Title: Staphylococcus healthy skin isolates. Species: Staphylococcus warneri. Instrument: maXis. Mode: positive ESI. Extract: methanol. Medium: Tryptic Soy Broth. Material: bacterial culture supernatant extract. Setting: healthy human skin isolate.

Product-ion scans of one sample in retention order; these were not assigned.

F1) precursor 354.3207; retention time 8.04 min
95.016 0.080 | 95.029 0.060 | 135.081 0.135 | 169.112 0.167 | 193.197 0.144 | 226.948 0.095 | 303.277 0.144 | 313.289 0.187 | 314.292 0.112 | 316.196 0.161 | 318.764 0.158 | 331.243 0.394 | 331.303 1.000 | 332.316 0.293 | 349.321 0.296 | 354.320 0.733

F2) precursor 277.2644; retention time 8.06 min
80.952 0.034 | 92.055 0.049 | 123.092 0.030 | 148.927 0.037 | 158.062 0.010 | 189.094 0.026 | 242.850 0.026 | 262.247 0.020 | 277.263 1.000

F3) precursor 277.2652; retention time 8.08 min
133.089 0.140 | 173.128 0.127 | 237.879 0.034 | 263.248 0.267 | 275.280 0.068 | 277.263 1.000

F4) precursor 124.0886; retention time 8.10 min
102.955 1.000

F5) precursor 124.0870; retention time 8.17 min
124.039 0.193 | 124.061 0.223 | 124.088 1.000 | 124.261 0.043

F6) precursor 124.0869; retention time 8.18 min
123.097 0.084 | 123.945 0.038 | 124.040 0.142 | 124.087 1.000

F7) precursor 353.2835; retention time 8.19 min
99.047 0.077 | 154.165 0.042 | 165.048 0.076 | 199.870 0.088 | 269.985 0.035 | 312.088 0.029 | 312.290 0.064 | 313.298 0.072 | 319.261 0.043 | 331.305 0.079 | 332.281 0.053 | 332.815 0.014 | 335.210 0.041 | 351.260 0.093 | 353.282 1.000

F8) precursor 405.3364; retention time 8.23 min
137.051 0.217 | 171.135 0.190 | 250.037 0.158 | 281.235 0.121 | 345.296 0.114 | 349.179 0.047 | 360.324 0.165 | 364.002 0.126 | 370.300 0.096 | 403.203 0.081 | 405.336 1.000

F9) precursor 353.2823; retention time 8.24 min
160.916 0.070 | 309.310 0.092 | 319.308 0.098 | 329.331 0.048 | 331.305 0.151 | 333.146 0.044 | 337.312 0.107 | 351.752 0.042 | 353.282 1.000

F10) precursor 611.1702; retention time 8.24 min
133.100 0.188 | 167.056 0.144 | 185.009 0.181 | 223.063 0.346 | 225.055 0.232 | 226.050 0.148 | 251.028 0.218 | 268.979 0.191 | 282.054 0.148 | 285.015 0.638 | 286.011 0.208 | 297.067 0.201 | 299.061 0.557 | 302.147 0.161 | 330.215 0.195 | 334.038 0.144 | 343.020 0.215 | 355.069 1.000 | 356.076 0.373 | 357.065 0.148 | 358.961 0.148 | 371.107 0.987 | 373.084 0.164 | 373.113 0.158 | 374.069 0.198 | 385.199 0.218 | 430.095 0.144 | 447.114 0.168

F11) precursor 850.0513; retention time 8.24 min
203.107 0.102 | 227.008 0.091 | 227.930 0.094 | 246.994 0.067 | 256.821 0.064 | 257.096 0.091 | 319.924 0.165 | 327.985 0.084 | 339.950 0.065 | 383.150 0.081 | 430.163 0.057 | 431.981 0.071 | 520.630 0.065 | 524.687 0.064 | 598.013 0.084 | 634.635 0.060 | 675.991 0.126 | 693.999 0.072 | 759.498 0.071 | 806.722 0.064 | 807.784 0.057 | 807.826 0.052 | 807.897 0.061 | 808.000 1.000 | 808.902 0.075 | 808.955 0.070 | 809.006 0.116 | 810.002 0.094

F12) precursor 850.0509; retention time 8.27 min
155.979 0.078 | 162.953 0.069 | 227.930 0.116 | 248.911 0.112 | 268.923 0.096 | 288.007 0.089 | 339.942 0.067 | 357.143 0.098 | 357.948 0.067 | 397.317 0.109 | 416.083 0.065 | 441.283 0.065 | 452.932 0.063 | 493.960 0.076 | 526.131 0.071 | 543.935 0.092 | 563.979 0.121 | 675.970 0.062 | 676.931 0.080 | 695.979 0.105 | 807.836 0.078 | 807.898 0.072 | 807.929 0.091 | 808.003 1.000 | 809.011 0.203 | 810.008 0.127 | 847.295 0.080 | 850.048 0.317

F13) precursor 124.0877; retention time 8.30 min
123.077 0.143 | 123.109 0.151 | 124.062 0.077 | 124.088 1.000

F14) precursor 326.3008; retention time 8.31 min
109.097 0.156 | 123.082 0.107 | 124.114 0.059 | 166.089 0.100 | 171.139 0.104 | 173.152 0.111 | 211.122 0.074 | 230.170 0.082 | 235.752 0.031 | 252.123 0.088 | 267.222 0.080 | 267.260 0.248 | 268.275 0.068 | 269.275 0.090 | 280.838 0.170 | 285.273 1.000 | 286.262 0.111 | 286.283 0.137 | 287.272 0.088 | 302.847 0.072 | 303.300 0.094 | 304.071 0.100 | 304.305 0.117 | 326.299 0.541

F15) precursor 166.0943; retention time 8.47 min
120.086 1.000 | 121.078 0.190 | 124.085 0.862

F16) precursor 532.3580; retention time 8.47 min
107.969 0.102 | 174.976 0.089 | 179.147 0.099 | 249.057 0.131 | 250.018 0.084 | 250.081 0.102 | 305.094 0.110 | 305.119 0.141 | 306.139 0.063 | 351.932 0.144 | 361.187 1.000 | 362.117 0.160 | 362.198 0.285 | 417.201 0.065 | 417.262 0.406 | 418.241 0.107 | 418.281 0.097 | 471.672 0.050 | 473.318 0.772 | 474.146 0.058 | 474.246 0.092 | 474.320 0.429 | 475.299 0.110 | 493.319 0.089 | 495.297 0.086 | 498.956 0.157

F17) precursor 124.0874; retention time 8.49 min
123.775 0.025 | 124.042 0.029 | 124.063 0.109 | 124.087 1.000

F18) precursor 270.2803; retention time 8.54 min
102.066 0.070 | 169.977 0.109 | 210.160 0.115 | 211.141 0.093 | 270.284 1.000

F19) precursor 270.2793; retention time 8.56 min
270.201 0.048 | 270.246 0.202 | 270.278 1.000 | 270.463 0.030

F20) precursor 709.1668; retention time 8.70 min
181.123 0.209 | 192.130 0.114 | 224.089 0.155 | 287.014 0.090 | 296.318 0.033 | 317.086 0.036 | 331.271 0.064 | 351.012 0.076 | 357.078 0.038 | 369.081 0.083 | 371.827 0.114 | 411.259 0.083 | 431.013 0.109 | 433.038 0.090 | 442.048 0.109 | 469.954 0.105 | 492.869 0.126 | 552.289 0.081 | 579.986 0.062 | 580.951 0.057 | 706.484 0.083 | 707.053 0.043 | 707.104 0.050 | 707.169 1.000 | 709.161 0.314

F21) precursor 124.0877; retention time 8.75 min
124.019 0.058 | 124.088 1.000

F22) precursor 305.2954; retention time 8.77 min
115.113 0.060 | 122.089 0.135 | 184.892 0.019 | 191.072 0.065 | 245.113 0.096 | 246.140 0.092 | 285.797 0.031 | 305.298 1.000

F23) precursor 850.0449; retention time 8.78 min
157.132 0.096 | 175.127 0.095 | 228.845 0.089 | 245.939 0.071 | 247.002 0.086 | 257.948 0.096 | 258.952 0.080 | 268.924 0.088 | 277.954 0.096 | 279.004 0.071 | 285.009 0.086 | 299.074 0.093 | 300.120 0.107 | 300.912 0.073 | 353.264 0.091 | 401.138 0.105 | 431.967 0.062 | 451.951 0.136 | 461.866 0.066 | 466.974 0.088 | 489.050 0.107 | 675.973 0.162 | 676.986 0.096 | 778.098 0.095 | 795.265 0.064 | 807.998 1.000 | 808.946 0.123 | 809.002 0.171

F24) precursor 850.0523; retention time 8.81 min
117.094 0.121 | 258.963 0.130 | 261.167 0.105 | 285.815 0.134 | 292.913 0.074 | 292.955 0.094 | 299.935 0.173 | 307.975 0.078 | 319.920 0.069 | 319.942 0.116 | 337.220 0.083 | 340.935 0.108 | 358.909 0.090 | 391.926 0.108 | 423.175 0.081 | 446.119 0.114 | 451.939 0.094 | 563.961 0.135 | 583.977 0.108 | 675.969 0.186 | 676.003 0.110 | 695.971 0.085 | 806.510 0.070 | 807.849 0.114 | 807.992 1.000 | 808.957 0.085 | 809.007 0.217 | 850.055 0.523

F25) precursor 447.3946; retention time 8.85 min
235.124 0.226 | 267.086 0.119 | 279.126 0.055 | 280.922 0.140 | 284.170 0.166 | 324.968 0.230 | 328.999 0.200 | 341.180 0.098 | 429.377 0.162 | 429.405 0.170 | 430.367 0.123 | 445.248 0.132 | 445.315 0.217 | 445.363 0.162 | 447.400 1.000

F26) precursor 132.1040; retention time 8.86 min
86.097 0.185 | 103.953 0.124 | 132.103 1.000

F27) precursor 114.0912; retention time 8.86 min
95.090 0.041 | 114.092 1.000

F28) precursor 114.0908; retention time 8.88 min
86.091 0.102 | 114.093 1.000

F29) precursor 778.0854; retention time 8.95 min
182.079 0.069 | 219.114 0.085 | 225.930 0.078 | 260.853 0.069 | 274.977 0.072 | 297.931 0.070 | 340.944 0.067 | 347.979 0.107 | 356.059 0.111 | 359.814 0.072 | 408.825 0.085 | 410.107 0.100 | 437.351 0.080 | 494.404 0.091 | 502.027 0.124 | 561.952 0.080 | 587.308 0.098 | 648.558 0.120 | 693.990 1.000 | 694.992 0.137 | 696.013 0.069 | 703.067 0.098 | 736.026 0.252 | 736.950 0.081 | 737.050 0.070 | 775.633 0.076 | 775.719 0.093 | 778.089 0.306

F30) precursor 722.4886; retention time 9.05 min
251.054 0.101 | 307.116 0.045 | 327.074 0.302 | 328.074 0.051 | 382.311 0.035 | 383.138 0.332 | 384.134 0.088 | 439.209 0.321 | 440.152 0.057 | 440.203 0.134 | 441.218 0.068 | 495.265 0.793 | 496.268 0.165 | 551.328 0.568 | 552.326 0.301 | 553.330 0.062 | 607.320 0.037 | 607.394 0.321 | 608.391 0.141 | 609.385 0.040 | 663.447 1.000 | 664.330 0.043 | 664.453 0.515 | 665.459 0.104 | 685.416 0.174 | 685.432 0.175

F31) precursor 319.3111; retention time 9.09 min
292.077 0.094 | 304.289 0.141 | 319.312 1.000

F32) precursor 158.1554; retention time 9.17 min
158.064 0.358 | 158.101 0.363 | 158.152 1.000

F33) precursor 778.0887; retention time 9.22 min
147.050 0.282 | 225.045 0.207 | 239.097 0.132 | 267.012 0.132 | 283.116 0.219 | 295.944 0.183 | 297.078 0.111 | 297.917 0.114 | 303.004 0.126 | 355.065 0.297 | 355.997 0.150 | 360.033 0.150 | 372.100 0.129 | 373.060 0.156 | 383.184 0.123 | 387.998 0.228 | 431.024 0.114 | 445.078 0.195 | 446.106 0.162 | 447.276 0.132 | 482.673 0.144 | 693.874 0.132 | 693.987 1.000 | 695.000 0.282 | 736.009 0.171 | 736.072 0.186 | 737.041 0.159 | 774.569 0.204

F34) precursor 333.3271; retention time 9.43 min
97.059 0.088 | 121.088 0.109 | 139.072 0.141 | 178.149 0.104 | 192.069 0.106 | 318.293 0.082 | 331.203 0.099 | 333.326 1.000

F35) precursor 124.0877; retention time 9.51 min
96.084 0.046 | 106.897 0.046 | 124.087 1.000

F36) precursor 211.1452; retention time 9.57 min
98.050 0.550 | 143.028 1.000 | 182.171 0.287 | 183.141 0.675 | 191.956 0.575 | 195.075 0.675

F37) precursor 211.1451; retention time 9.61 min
164.113 0.071 | 168.136 0.121 | 183.153 0.083 | 193.189 0.073 | 211.147 1.000

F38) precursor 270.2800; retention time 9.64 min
97.106 0.186 | 211.142 0.128 | 219.015 0.144 | 270.280 1.000

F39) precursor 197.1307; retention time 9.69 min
98.065 0.122 | 100.032 0.071 | 100.076 0.071 | 168.062 0.028 | 169.133 0.091 | 170.133 0.046 | 197.128 1.000

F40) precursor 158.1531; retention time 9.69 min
113.070 0.159 | 158.153 1.000

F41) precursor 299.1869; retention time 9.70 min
175.150 0.424 | 196.117 1.000 | 240.868 0.227 | 242.285 0.894 | 252.028 0.500 | 283.177 0.803

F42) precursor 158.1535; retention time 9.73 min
115.966 0.141 | 133.976 0.149 | 135.971 0.121 | 158.151 1.000

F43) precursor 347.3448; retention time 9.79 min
113.059 1.000 | 174.136 0.614 | 179.126 0.714 | 271.058 0.900 | 276.977 0.357 | 279.046 0.586 | 302.945 0.471 | 305.004 0.600 | 323.020 0.671 | 343.055 0.914

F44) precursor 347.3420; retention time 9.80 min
164.130 0.056 | 251.903 0.042 | 322.923 0.056 | 333.313 0.077 | 347.345 1.000

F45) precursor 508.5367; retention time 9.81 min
87.951 0.322 | 116.071 0.245 | 141.090 0.287 | 154.090 0.490 | 188.943 0.371 | 209.131 0.301 | 217.150 0.238 | 222.933 0.301 | 254.227 0.574 | 256.268 0.511 | 257.271 0.154 | 259.892 0.098 | 265.201 0.210 | 270.066 0.336 | 271.236 0.336 | 281.271 0.217 | 282.274 1.000 | 283.180 0.357 | 284.251 0.259 | 284.307 0.455 | 447.398 0.378 | 458.923 0.182 | 470.392 0.252 | 491.274 0.231

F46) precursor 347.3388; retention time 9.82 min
135.962 1.000 | 169.079 0.630 | 264.896 0.981 | 332.300 0.444 | 345.174 0.630

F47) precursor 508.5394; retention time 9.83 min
89.948 0.018 | 132.104 0.040 | 156.981 0.050 | 203.127 0.033 | 256.165 0.024 | 256.251 0.057 | 276.962 0.046 | 283.290 0.020 | 284.310 0.041 | 285.290 0.033 | 288.857 0.036 | 289.132 0.027 | 299.304 0.050 | 308.143 0.041 | 310.310 0.029 | 312.322 0.052 | 341.333 0.032 | 357.207 0.027 | 369.250 0.029 | 465.006 0.046 | 465.236 0.046 | 479.155 0.020 | 487.448 0.022 | 505.300 0.046 | 505.406 0.016 | 506.262 0.032 | 506.344 0.028 | 508.543 1.000

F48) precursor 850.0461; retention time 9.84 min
149.064 0.063 | 175.978 0.107 | 182.996 0.075 | 228.918 0.117 | 236.954 0.094 | 246.923 0.124 | 247.936 0.129 | 256.979 0.189 | 268.934 0.094 | 317.927 0.073 | 319.916 0.085 | 337.945 0.089 | 339.955 0.067 | 355.078 0.100 | 416.928 0.068 | 431.926 0.119 | 459.287 0.082 | 501.549 0.110 | 516.497 0.067 | 543.959 0.077 | 564.997 0.077 | 593.459 0.094 | 675.958 0.150 | 676.004 0.170 | 786.434 0.070 | 808.003 1.000 | 809.027 0.102 | 850.048 0.119

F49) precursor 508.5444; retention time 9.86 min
82.990 0.071 | 109.104 0.092 | 146.119 0.104 | 180.007 0.073 | 185.069 0.066 | 217.039 0.125 | 229.100 0.098 | 254.234 0.068 | 256.264 0.127 | 263.045 0.078 | 281.300 0.062 | 282.284 0.084 | 326.337 0.065 | 337.000 0.068 | 505.329 0.051 | 508.543 1.000

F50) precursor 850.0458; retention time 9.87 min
165.106 0.076 | 191.133 0.101 | 227.930 0.085 | 228.919 0.087 | 248.919 0.123 | 258.950 0.068 | 279.968 0.074 | 299.068 0.113 | 299.932 0.087 | 343.134 0.083 | 348.962 0.065 | 358.941 0.102 | 362.030 0.068 | 371.104 0.077 | 423.324 0.077 | 440.011 0.069 | 451.955 0.137 | 541.218 0.120 | 543.957 0.168 | 605.136 0.088 | 655.988 0.120 | 675.969 0.184 | 678.972 0.076 | 694.011 0.112 | 747.466 0.065 | 808.005 1.000 | 808.991 0.076 | 850.055 0.332

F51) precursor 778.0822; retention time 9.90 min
183.063 0.091 | 188.915 0.115 | 263.125 0.091 | 285.005 0.125 | 297.865 0.115 | 300.054 0.086 | 301.058 0.094 | 345.088 0.089 | 353.229 0.089 | 357.965 0.086 | 371.892 0.112 | 397.187 0.148 | 445.667 0.091 | 449.894 0.151 | 476.171 0.112 | 493.958 0.125 | 520.116 0.122 | 523.964 0.115 | 541.979 0.107 | 581.988 0.096 | 610.669 0.102 | 677.449 0.099 | 693.923 0.102 | 693.978 1.000 | 695.008 0.164 | 736.049 0.169 | 758.021 0.112 | 766.497 0.107
